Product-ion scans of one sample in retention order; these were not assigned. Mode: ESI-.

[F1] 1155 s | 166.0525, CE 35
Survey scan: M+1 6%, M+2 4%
m/z 68.9941 (19), 79.9557 (35), 80.9634 (3), 122.9661 (2), 140.9764 (1), 166.0525 (100)

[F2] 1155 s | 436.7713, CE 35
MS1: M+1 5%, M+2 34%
m/z 72.9680 (5), 236.8598 (100), 254.8696 (4)

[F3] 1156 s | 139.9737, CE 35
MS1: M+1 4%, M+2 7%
m/z 56.9941 (9), 60.9915 (70), 72.9682 (10), 74.9922 (10), 78.9573 (9), 95.9840 (100), 116.9580 (7)

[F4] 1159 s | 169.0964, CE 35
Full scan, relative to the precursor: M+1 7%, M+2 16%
m/z 51.9766 (6), 68.0125 (6), 71.0118 (8), 124.9712 (7), 125.0953 (23), 128.1064 (7), 143.0773 (7), 153.0895 (10), 169.0966 (100)

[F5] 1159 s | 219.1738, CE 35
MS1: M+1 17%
m/z 60.9915 (3), 156.9122 (1), 219.1740 (100)

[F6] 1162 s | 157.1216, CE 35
m/z 56.9943 (2), 60.9915 (7), 74.9921 (67), 75.9927 (8), 83.9566 (3), 90.9694 (7), 94.9789 (3), 113.0590 (6), 113.0955 (4), 157.1217 (100)

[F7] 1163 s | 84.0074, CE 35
m/z 50.2758 (82), 53.1063 (70), 55.1560 (85), 55.1783 (83), 57.0749 (77), 62.2166 (87), 65.5006 (99), 66.0268 (92), 69.9726 (100), 81.3329 (86)

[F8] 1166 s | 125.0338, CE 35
m/z 83.8712 (100), 93.9781 (90), 98.0024 (87), 105.0343 (83)

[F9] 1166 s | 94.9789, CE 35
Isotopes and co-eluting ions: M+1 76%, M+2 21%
m/z 76.9683 (100), 94.9789 (79)

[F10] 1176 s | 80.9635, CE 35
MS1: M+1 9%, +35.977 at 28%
m/z 52.4529 (2), 62.0639 (3), 65.6362 (2), 68.6964 (2), 80.9635 (100)

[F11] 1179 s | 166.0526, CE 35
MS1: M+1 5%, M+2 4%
m/z 68.9941 (15), 79.9556 (35), 80.9635 (3), 122.0312 (1), 166.0525 (100)

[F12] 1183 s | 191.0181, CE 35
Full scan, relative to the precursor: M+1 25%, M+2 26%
m/z 69.0826 (21), 78.9574 (100), 85.0278 (25), 87.0070 (62), 111.0071 (54), 116.9969 (22)

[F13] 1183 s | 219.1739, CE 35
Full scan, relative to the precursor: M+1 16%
m/z 60.9915 (1), 219.1740 (100)

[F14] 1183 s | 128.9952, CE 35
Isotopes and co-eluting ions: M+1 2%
m/z 58.9923 (77), 68.9941 (74), 85.0278 (17), 101.0699 (5), 110.0980 (4), 128.9952 (100)

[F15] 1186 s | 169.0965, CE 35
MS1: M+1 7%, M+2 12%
m/z 86.1073 (4), 125.0953 (7), 142.1224 (6), 157.9346 (5), 169.0964 (100)

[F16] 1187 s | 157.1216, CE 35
m/z 60.9915 (4), 74.9921 (65), 75.9929 (10), 90.9697 (12), 113.0591 (7), 157.1218 (100)

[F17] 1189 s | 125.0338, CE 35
m/z 76.6644 (49), 107.2280 (57), 108.7119 (49), 114.2260 (46), 116.3623 (54), 125.0343 (100)

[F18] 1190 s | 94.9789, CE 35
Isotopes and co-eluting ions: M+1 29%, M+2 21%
m/z 76.9684 (100), 94.9789 (81)

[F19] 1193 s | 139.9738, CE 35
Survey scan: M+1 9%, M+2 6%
m/z 60.9915 (47), 63.9560 (17), 66.8959 (14), 72.9681 (31), 74.9921 (71), 78.9572 (64), 95.9842 (100), 110.8687 (17)

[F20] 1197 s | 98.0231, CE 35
m/z 57.6118 (3), 66.2431 (3), 68.9942 (5), 70.0281 (3), 80.1335 (3), 91.2410 (5), 98.0230 (100)

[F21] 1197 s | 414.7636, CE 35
m/z 78.9576 (16), 141.0885 (11), 220.8859 (100), 236.8602 (25)

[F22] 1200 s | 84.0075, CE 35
m/z 64.5403 (100), 64.7167 (97)

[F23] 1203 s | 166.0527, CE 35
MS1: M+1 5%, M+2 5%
m/z 60.9915 (1), 68.9941 (12), 79.9557 (37), 80.9635 (4), 122.9659 (3), 140.9763 (1), 166.0526 (100)

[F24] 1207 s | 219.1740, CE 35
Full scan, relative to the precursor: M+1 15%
m/z 78.9574 (1), 94.9913 (1), 219.1740 (100)

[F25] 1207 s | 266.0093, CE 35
m/z 63.0029 (3), 69.0421 (3), 76.0234 (3), 96.9717 (4), 166.0527 (100)

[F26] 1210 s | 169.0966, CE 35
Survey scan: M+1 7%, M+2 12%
m/z 51.9632 (4), 71.0122 (6), 100.9474 (5), 125.0955 (9), 146.1533 (7), 157.9071 (5), 169.0964 (100)

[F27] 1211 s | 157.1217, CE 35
m/z 60.9915 (3), 71.9654 (3), 74.9921 (61), 75.9929 (9), 78.9572 (6), 90.9697 (100), 113.0590 (6), 133.0163 (3), 157.1217 (91)

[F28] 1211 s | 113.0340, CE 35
m/z 62.9569 (8), 63.0694 (7), 68.9941 (100), 85.0275 (13), 113.0338 (18)

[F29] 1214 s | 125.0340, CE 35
m/z 54.4414 (65), 59.6582 (77), 60.0497 (67), 65.3470 (67), 68.3833 (71), 68.8757 (68), 97.1697 (74), 125.0344 (100)

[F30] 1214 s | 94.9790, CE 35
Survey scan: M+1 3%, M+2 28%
m/z 76.9683 (100), 94.9789 (77)

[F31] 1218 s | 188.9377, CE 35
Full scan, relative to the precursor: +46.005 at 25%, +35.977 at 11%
m/z 56.9942 (72), 59.9836 (11), 74.9920 (4), 114.9631 (13), 116.1589 (4), 148.9602 (13), 188.9377 (100)

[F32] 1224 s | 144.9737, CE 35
m/z 56.9943 (100), 60.9914 (8), 78.0304 (4), 83.0484 (8), 85.8819 (5), 99.0412 (4), 100.9840 (24), 101.0590 (18)

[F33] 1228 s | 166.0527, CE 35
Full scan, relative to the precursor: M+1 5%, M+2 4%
m/z 56.9943 (1), 60.9916 (2), 68.9941 (11), 79.9557 (38), 80.9635 (3), 122.9657 (5), 140.9764 (3), 166.0526 (100)

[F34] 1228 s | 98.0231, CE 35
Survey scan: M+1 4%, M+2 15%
m/z 50.8541 (3), 64.8633 (4), 68.1452 (3), 68.9942 (3), 98.0230 (100)

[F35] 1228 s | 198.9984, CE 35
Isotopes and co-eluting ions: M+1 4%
m/z 58.9924 (20), 68.9942 (27), 78.9574 (6), 128.9951 (100), 139.9521 (2), 146.9858 (15), 154.9578 (11), 172.9755 (4)

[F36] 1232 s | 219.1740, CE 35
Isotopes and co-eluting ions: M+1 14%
m/z 78.9572 (1), 94.9912 (1), 200.8993 (1), 219.1740 (100)

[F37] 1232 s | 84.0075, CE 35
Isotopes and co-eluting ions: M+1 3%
m/z 56.6219 (87), 56.8931 (92), 57.2778 (89), 60.3227 (93), 65.3940 (100), 78.7605 (100)

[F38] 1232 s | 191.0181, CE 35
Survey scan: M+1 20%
m/z 67.9430 (15), 72.8870 (17), 73.0278 (16), 87.0072 (45), 90.9615 (17), 111.0075 (100), 164.9379 (49), 166.0547 (24), 168.9595 (43)

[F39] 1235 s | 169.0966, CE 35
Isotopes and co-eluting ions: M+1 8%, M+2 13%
m/z 63.9270 (5), 94.9911 (7), 125.0953 (13), 169.0964 (100)

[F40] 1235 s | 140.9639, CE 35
m/z 56.9943 (3), 60.9915 (3), 74.9921 (100), 75.9928 (6), 122.9657 (3), 140.9650 (2)

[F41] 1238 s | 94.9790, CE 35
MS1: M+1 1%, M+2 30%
m/z 58.9703 (3), 76.9683 (100), 94.9790 (78)

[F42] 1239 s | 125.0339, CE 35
m/z 69.0332 (34), 76.9896 (41), 97.0277 (41), 125.0337 (100)

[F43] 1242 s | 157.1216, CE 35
m/z 74.9921 (12), 90.9464 (2), 90.9697 (100), 113.0591 (4), 133.0162 (2), 157.1216 (52)

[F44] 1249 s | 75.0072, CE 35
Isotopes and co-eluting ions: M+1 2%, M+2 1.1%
m/z 51.4662 (2), 72.9915 (4), 75.0071 (100)

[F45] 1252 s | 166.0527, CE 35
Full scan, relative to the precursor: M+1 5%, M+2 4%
m/z 60.9915 (1), 68.9941 (10), 79.9556 (35), 80.9635 (3), 122.9658 (5), 140.9762 (3), 166.0525 (100)

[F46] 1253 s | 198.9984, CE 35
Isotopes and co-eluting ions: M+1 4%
m/z 58.9923 (20), 68.9941 (30), 78.9573 (11), 128.9951 (100), 132.9828 (4), 146.9858 (15), 154.9582 (13), 172.9760 (3), 176.9408 (3)

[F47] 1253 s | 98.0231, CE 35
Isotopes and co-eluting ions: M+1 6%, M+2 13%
m/z 54.7772 (3), 60.9917 (4), 65.4408 (3), 65.4444 (3), 68.9942 (6), 75.4238 (4), 98.0230 (100)

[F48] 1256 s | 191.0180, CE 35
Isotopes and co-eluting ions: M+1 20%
m/z 85.0280 (41), 87.0072 (74), 99.0953 (20), 111.0070 (100), 139.9559 (23), 164.9381 (83), 166.0533 (28), 168.9599 (59)

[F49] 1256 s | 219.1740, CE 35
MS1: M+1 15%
m/z 219.0837 (1), 219.1391 (1), 219.1740 (100), 219.2196 (1), 219.2517 (1)

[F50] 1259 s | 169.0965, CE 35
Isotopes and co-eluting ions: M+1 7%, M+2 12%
m/z 71.0121 (7), 90.9754 (6), 94.9913 (13), 125.0954 (8), 126.0911 (7), 169.0964 (100)

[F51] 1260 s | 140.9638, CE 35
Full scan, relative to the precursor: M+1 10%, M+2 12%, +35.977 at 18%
m/z 56.9944 (5), 74.9921 (100), 75.9932 (6), 117.0390 (3), 140.9642 (4)

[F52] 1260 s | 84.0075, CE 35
m/z 54.3239 (84), 59.7901 (85), 60.3922 (100), 62.8909 (85), 65.6840 (86), 66.2465 (88), 74.9107 (92), 75.8186 (94), 76.4382 (100)

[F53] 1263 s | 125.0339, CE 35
m/z 69.0331 (47), 81.8800 (52), 97.0809 (48), 97.0877 (58), 125.0339 (100)

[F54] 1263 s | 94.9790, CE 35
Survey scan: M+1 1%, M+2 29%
m/z 58.9703 (2), 76.9683 (100), 94.9790 (83)

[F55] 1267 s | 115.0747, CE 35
m/z 68.9941 (20), 71.0122 (100), 71.0486 (26), 72.0440 (6), 74.9919 (14), 87.0546 (13), 109.9812 (6), 115.0747 (57)

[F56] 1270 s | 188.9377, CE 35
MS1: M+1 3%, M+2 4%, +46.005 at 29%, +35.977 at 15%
m/z 56.9943 (67), 59.9837 (12), 84.8776 (4), 96.0406 (3), 102.0540 (5), 114.9631 (15), 148.9602 (31), 162.9582 (7), 188.9377 (100)

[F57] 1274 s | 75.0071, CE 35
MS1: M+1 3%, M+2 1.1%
m/z 58.3359 (2), 65.7260 (2), 69.7294 (2), 72.9914 (4), 75.0071 (100)

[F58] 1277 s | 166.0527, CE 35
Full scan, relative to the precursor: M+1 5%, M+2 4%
m/z 60.9915 (1), 68.9941 (9), 79.9556 (36), 80.9634 (3), 122.9658 (4), 140.9761 (2), 166.0525 (100)

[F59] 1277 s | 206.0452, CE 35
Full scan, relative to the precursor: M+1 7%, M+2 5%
m/z 56.9944 (5), 74.9921 (9), 79.9560 (7), 140.9642 (6), 162.9591 (4), 166.0526 (100), 173.8747 (3), 188.9385 (8)

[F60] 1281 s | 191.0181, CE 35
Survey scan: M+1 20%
m/z 65.0391 (18), 85.0279 (35), 87.0070 (92), 90.9695 (37), 111.0069 (100), 164.9377 (84), 167.0948 (24), 168.9590 (58)

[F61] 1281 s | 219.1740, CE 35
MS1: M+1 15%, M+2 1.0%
m/z 200.9010 (1), 219.1740 (100)

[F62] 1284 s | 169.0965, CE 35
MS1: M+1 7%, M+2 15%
m/z 64.9811 (7), 71.0121 (7), 72.9189 (6), 94.9908 (10), 125.0952 (21), 144.8896 (6), 151.8116 (7), 161.1712 (7), 169.0967 (100)

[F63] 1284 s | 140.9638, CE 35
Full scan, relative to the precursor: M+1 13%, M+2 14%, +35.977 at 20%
m/z 56.9942 (4), 74.9921 (100), 75.9929 (7), 117.0391 (2), 140.9638 (3)

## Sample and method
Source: Mus musculus
Acquired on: Thermo Q Exactive Orbitrap
Run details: treatment: 13C-glucose infusion of dam for 3 hours; time: embryonic day 18; genotype: wild type dam; health: normal pregnancy (euglycemic); material: fetal brain
Project: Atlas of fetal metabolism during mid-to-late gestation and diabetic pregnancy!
